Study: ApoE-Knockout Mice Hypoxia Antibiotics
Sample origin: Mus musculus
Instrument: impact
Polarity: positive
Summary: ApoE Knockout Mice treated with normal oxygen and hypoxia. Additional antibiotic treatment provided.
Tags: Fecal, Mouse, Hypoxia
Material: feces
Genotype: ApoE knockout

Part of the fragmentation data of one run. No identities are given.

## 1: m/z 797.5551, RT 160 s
peak_mz | 245.1543 | 335.2372 | 337.2539 | 343.2612 | 353.2473 | 354.2498 | 355.2632 | 356.2664 | 371.2572 | 373.2732 | 374.2767 | 389.2674 | 390.2708
Abundance | 4 | 6 | 7 | 4 | 17 | 5 | 100 | 24 | 14 | 53 | 13 | 16 | 6

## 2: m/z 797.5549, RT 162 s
peak_mz | 161.1332 | 213.1636 | 221.1547 | 245.1534 | 247.1690 | 337.2516 | 353.2466 | 354.2493 | 355.2629 | 356.2655 | 357.2779 | 358.2801 | 371.2580 | 372.2616 | 373.2733 | 374.2776 | 389.2673 | 390.2715 | 407.2771
Abundance | 6 | 4 | 5 | 5 | 7 | 7 | 18 | 5 | 100 | 15 | 23 | 6 | 12 | 5 | 61 | 8 | 22 | 6 | 4

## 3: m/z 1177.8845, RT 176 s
peak_mz | 339.2686 | 357.2789 | 358.2815 | 375.2889 | 376.2921
Abundance | 5 | 100 | 26 | 21 | 6

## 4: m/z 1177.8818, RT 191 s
peak_mz | 339.2690 | 357.2805 | 358.2832 | 359.2855 | 375.2901 | 376.2925 | 785.5917 | 786.5944
Abundance | 9 | 100 | 43 | 4 | 32 | 7 | 25 | 12

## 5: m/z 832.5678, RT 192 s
peak_mz | 216.0644 | 268.2654 | 299.2573 | 300.2613 | 301.2632 | 357.2768 | 379.2248 | 422.2663 | 423.2711 | 440.2774 | 441.2772
Abundance | 5 | 7 | 100 | 22 | 4 | 6 | 13 | 21 | 5 | 56 | 12

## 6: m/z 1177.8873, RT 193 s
peak_mz | 339.2691 | 340.2719 | 357.2803 | 357.9010 | 358.2837 | 359.2855 | 375.2903 | 376.2930 | 393.2992 | 767.5793 | 785.5920 | 786.5955 | 787.5969
Abundance | 20 | 4 | 100 | 7 | 82 | 8 | 62 | 14 | 6 | 7 | 30 | 24 | 6

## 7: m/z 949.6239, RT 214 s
peak_mz | 104.1068 | 184.0742 | 459.2498 | 478.3299 | 496.3393 | 497.3420 | 498.3450 | 518.3179
Abundance | 16 | 57 | 5 | 5 | 100 | 27 | 5 | 11

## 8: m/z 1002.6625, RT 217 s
peak_mz | 104.1071 | 184.0742 | 459.2498 | 460.2514 | 478.3314 | 496.3395 | 497.3425 | 498.3484 | 518.3217 | 519.3265 | 991.6687 | 992.6703
Abundance | 34 | 28 | 21 | 6 | 8 | 100 | 28 | 4 | 76 | 22 | 13 | 12

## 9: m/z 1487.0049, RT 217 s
peak_mz | 104.1068 | 184.0736 | 496.3404 | 497.3430 | 498.3459 | 991.6710 | 992.6760 | 993.6755
Abundance | 8 | 10 | 100 | 23 | 4 | 46 | 25 | 8

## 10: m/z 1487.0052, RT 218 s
peak_mz | 104.1070 | 184.0741 | 496.3409 | 497.3433 | 498.3457 | 991.6717 | 992.6774 | 993.6761
Abundance | 10 | 11 | 100 | 29 | 6 | 50 | 26 | 9

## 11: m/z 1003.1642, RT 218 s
peak_mz | 104.1068 | 184.0738 | 459.2473 | 460.2521 | 478.3297 | 496.3397 | 497.3436 | 498.3405 | 518.3200 | 519.3238 | 520.3294 | 991.6722 | 992.6725
Abundance | 30 | 36 | 23 | 5 | 7 | 100 | 33 | 5 | 72 | 19 | 5 | 12 | 7

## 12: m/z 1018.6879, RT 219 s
peak_mz | 104.1067 | 184.0742 | 185.0769 | 459.2470 | 460.2517 | 478.3289 | 496.3393 | 497.3423 | 518.3206 | 519.3235 | 520.3292 | 522.3547 | 523.3584 | 1018.6900
Abundance | 16 | 100 | 8 | 5 | 4 | 4 | 54 | 17 | 12 | 9 | 4 | 29 | 10 | 8

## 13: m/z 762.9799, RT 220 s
peak_mz | 104.1074 | 184.0739 | 185.0792 | 459.2496 | 478.3395 | 479.3285 | 496.3382 | 515.3127 | 515.8134 | 518.3241 | 519.3306
Abundance | 30 | 100 | 9 | 19 | 4 | 4 | 5 | 10 | 6 | 10 | 4

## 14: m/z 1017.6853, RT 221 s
peak_mz | 104.1064 | 184.0742 | 185.0767 | 459.2462 | 478.3306 | 496.3393 | 497.3427 | 518.3204 | 519.3246 | 522.3549 | 523.3571 | 1017.6866
Abundance | 15 | 100 | 7 | 4 | 4 | 59 | 17 | 11 | 5 | 42 | 11 | 14

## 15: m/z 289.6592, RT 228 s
peak_mz | 86.0921 | 91.0559 | 93.0429 | 95.0825 | 98.9766 | 104.1051 | 112.9878 | 118.9229 | 121.0194 | 125.0001 | 136.9315 | 136.9991 | 139.0298 | 147.1195 | 149.0117 | 150.0406 | 162.9501 | 167.0251 | 172.9559 | 176.0721 | 184.0741 | 190.9624 | 192.9558 | 196.9268 | 198.1134 | 208.9281 | 214.9384 | 216.9778 | 228.9857 | 240.0933 | 244.0275 | 251.1181 | 256.0071 | 258.0441 | 269.3074 | 276.0483
Abundance | 17 | 11 | 12 | 15 | 11 | 29 | 13 | 15 | 10 | 31 | 24 | 12 | 10 | 12 | 20 | 10 | 12 | 17 | 16 | 17 | 100 | 25 | 13 | 12 | 13 | 10 | 11 | 16 | 24 | 11 | 10 | 10 | 12 | 17 | 11 | 16

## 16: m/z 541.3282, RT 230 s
peak_mz | 104.1068 | 146.9819 | 164.9911 | 339.2874 | 340.2955 | 485.2625 | 486.2650
Abundance | 33 | 26 | 6 | 17 | 4 | 100 | 14

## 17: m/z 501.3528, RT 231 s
peak_mz | 94.9891 | 104.1060 | 106.0499 | 106.0676 | 129.0689 | 130.9946 | 131.0880 | 133.0998 | 140.0554 | 146.9799 | 160.0897 | 161.0991 | 171.0838 | 177.0714 | 177.1227 | 183.1196 | 184.0720 | 185.0771 | 189.1653 | 199.0393 | 213.1312 | 216.1391 | 219.1032 | 221.1329 | 229.7888 | 245.0489 | 277.1778 | 323.2653 | 337.2357 | 339.2890 | 345.1550 | 443.2509 | 459.2545 | 499.3322 | 499.3812 | 501.3538
Abundance | 4 | 11 | 4 | 7 | 4 | 4 | 5 | 4 | 4 | 4 | 4 | 4 | 5 | 4 | 4 | 4 | 13 | 4 | 4 | 4 | 4 | 4 | 4 | 4 | 4 | 4 | 5 | 4 | 4 | 4 | 4 | 10 | 5 | 9 | 5 | 100

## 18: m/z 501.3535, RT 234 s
peak_mz | 86.0986 | 87.0998 | 91.0561 | 98.9878 | 104.1060 | 106.0683 | 107.0851 | 117.0744 | 120.0696 | 147.0770 | 151.1402 | 160.1174 | 167.0035 | 171.0788 | 173.1399 | 180.1064 | 184.0715 | 185.1363 | 186.0789 | 187.1085 | 190.0549 | 199.1072 | 209.0991 | 211.2053 | 225.1666 | 272.1689 | 291.1706 | 300.1035 | 329.9832 | 357.2233 | 385.2698 | 481.3238 | 499.2628 | 499.3326 | 499.3684 | 501.3538
Abundance | 3 | 3 | 3 | 6 | 5 | 3 | 3 | 3 | 3 | 3 | 4 | 5 | 3 | 4 | 3 | 3 | 7 | 4 | 5 | 4 | 3 | 4 | 4 | 4 | 3 | 3 | 3 | 4 | 3 | 3 | 4 | 4 | 3 | 7 | 8 | 100

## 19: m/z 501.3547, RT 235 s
peak_mz | 84.0803 | 86.0986 | 95.0871 | 104.1126 | 105.0698 | 106.0683 | 116.0489 | 124.9988 | 128.0664 | 129.1052 | 133.0990 | 143.0168 | 143.0835 | 145.1064 | 155.0108 | 171.0819 | 175.1123 | 184.0727 | 185.0822 | 186.0761 | 187.0693 | 187.1015 | 205.1601 | 207.1764 | 219.1201 | 233.1626 | 309.2169 | 317.2097 | 347.2569 | 392.0596 | 465.2075 | 483.3472 | 485.3044 | 485.3541 | 499.3322 | 501.3546
Abundance | 4 | 8 | 4 | 3 | 4 | 4 | 3 | 5 | 3 | 3 | 5 | 3 | 3 | 3 | 4 | 10 | 3 | 9 | 3 | 7 | 3 | 4 | 3 | 3 | 3 | 3 | 4 | 3 | 3 | 6 | 3 | 3 | 3 | 11 | 7 | 100

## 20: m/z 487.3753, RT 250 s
peak_mz | 83.0845 | 95.0844 | 101.0591 | 107.0881 | 110.1033 | 122.0564 | 126.0905 | 129.0759 | 131.0859 | 147.1185 | 153.1077 | 163.1048 | 165.1380 | 171.1128 | 173.1312 | 174.1031 | 194.1066 | 195.0987 | 195.1346 | 203.1004 | 204.1120 | 217.1476 | 228.7458 | 234.1287 | 251.0583 | 299.1386 | 302.1653 | 312.3204 | 343.3112 | 344.3198 | 377.2720 | 415.2202 | 422.2820 | 472.3607 | 480.9515 | 487.3744
Abundance | 3 | 3 | 3 | 2 | 2 | 3 | 3 | 3 | 2 | 2 | 2 | 2 | 2 | 2 | 3 | 2 | 2 | 2 | 3 | 2 | 2 | 3 | 2 | 2 | 2 | 2 | 2 | 2 | 4 | 2 | 2 | 4 | 3 | 2 | 2 | 100

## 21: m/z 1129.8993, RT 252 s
peak_mz | 341.2841 | 359.2953 | 360.2978
Abundance | 12 | 100 | 19

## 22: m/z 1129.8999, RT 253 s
peak_mz | 195.1386 | 323.2737 | 341.2843 | 359.2952 | 360.2978
Abundance | 4 | 5 | 13 | 100 | 23

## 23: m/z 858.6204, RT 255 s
peak_mz | 216.0623 | 310.3104 | 341.3049 | 342.3072 | 343.3128 | 421.2705 | 464.3124 | 465.3092 | 482.3230 | 483.3257 | 487.2825
Abundance | 8 | 9 | 100 | 24 | 6 | 9 | 20 | 6 | 46 | 14 | 5

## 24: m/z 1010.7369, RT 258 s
peak_mz | 104.1070 | 487.2794 | 488.2818 | 524.3691 | 525.3708 | 546.3513 | 547.3547 | 548.3583
Abundance | 23 | 31 | 9 | 6 | 5 | 100 | 27 | 5

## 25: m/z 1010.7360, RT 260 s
peak_mz | 104.1068 | 184.0727 | 487.2791 | 488.2822 | 524.3708 | 525.3777 | 546.3511 | 547.3558 | 548.3571
Abundance | 38 | 7 | 39 | 7 | 11 | 8 | 100 | 28 | 4

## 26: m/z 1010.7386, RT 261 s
peak_mz | 104.1072 | 184.0746 | 487.2797 | 488.2796 | 524.3664 | 525.3704 | 546.3517 | 547.3558 | 548.3581
Abundance | 26 | 7 | 35 | 12 | 7 | 6 | 100 | 31 | 5

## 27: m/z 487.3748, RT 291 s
peak_mz | 93.0641 | 117.0616 | 119.0868 | 168.0782 | 171.0826 | 183.1191 | 186.0682 | 187.1117 | 188.0530 | 192.1059 | 193.1368 | 197.0857 | 229.1195 | 282.1556 | 299.2042 | 308.9476 | 317.1321 | 321.2721 | 407.2931 | 456.3724 | 469.3597 | 470.3778 | 473.2355 | 485.3565 | 487.3745
Abundance | 2 | 2 | 2 | 2 | 2 | 2 | 2 | 2 | 2 | 2 | 3 | 2 | 2 | 2 | 2 | 2 | 2 | 1 | 2 | 2 | 2 | 2 | 2 | 3 | 100

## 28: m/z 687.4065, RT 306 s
peak_mz | 119.0109 | 123.1168 | 137.0575 | 138.0595 | 146.9805 | 157.0281 | 165.0897 | 166.0880 | 176.9868 | 184.0708 | 186.0708 | 197.0781 | 197.1357 | 209.1096 | 209.1441 | 213.1257 | 223.0204 | 229.1163 | 234.1534 | 235.1448 | 241.0282 | 251.1340 | 264.2727 | 271.2014 | 282.2726 | 303.1471 | 305.1614 | 326.2213 | 469.3640 | 470.0134 | 470.2725 | 470.3707 | 519.2786 | 523.2659 | 684.4091 | 685.4291
Abundance | 14 | 8 | 7 | 8 | 8 | 7 | 8 | 13 | 7 | 8 | 7 | 9 | 7 | 9 | 9 | 7 | 7 | 8 | 8 | 7 | 11 | 8 | 8 | 7 | 7 | 9 | 7 | 9 | 100 | 7 | 9 | 20 | 8 | 8 | 8 | 16

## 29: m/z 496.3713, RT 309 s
peak_mz | 98.9821 | 104.1056 | 106.0643 | 107.0798 | 111.1148 | 119.0782 | 133.0287 | 133.0920 | 143.0121 | 145.1030 | 147.0433 | 147.0819 | 164.0194 | 165.0909 | 169.0635 | 173.0221 | 184.0746 | 185.0753 | 186.0898 | 187.0760 | 192.0782 | 199.1326 | 211.1330 | 240.1022 | 242.1555 | 258.1150 | 273.1304 | 275.2059 | 322.3487 | 323.3474 | 325.2545 | 340.3635 | 341.3625 | 419.2469 | 431.2250 | 478.3236
Abundance | 5 | 16 | 6 | 5 | 5 | 5 | 6 | 5 | 5 | 8 | 6 | 7 | 5 | 8 | 6 | 5 | 100 | 10 | 6 | 11 | 5 | 5 | 5 | 6 | 5 | 5 | 5 | 5 | 14 | 10 | 5 | 9 | 6 | 5 | 5 | 5

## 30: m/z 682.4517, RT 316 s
peak_mz | 95.0854 | 113.0241 | 131.0337 | 137.0985 | 141.0216 | 159.0276 | 165.0919 | 166.0955 | 184.0751 | 185.0786 | 205.1208 | 353.2638 | 429.3453 | 429.3704
Abundance | 5 | 6 | 5 | 5 | 9 | 19 | 100 | 15 | 14 | 7 | 5 | 8 | 5 | 8
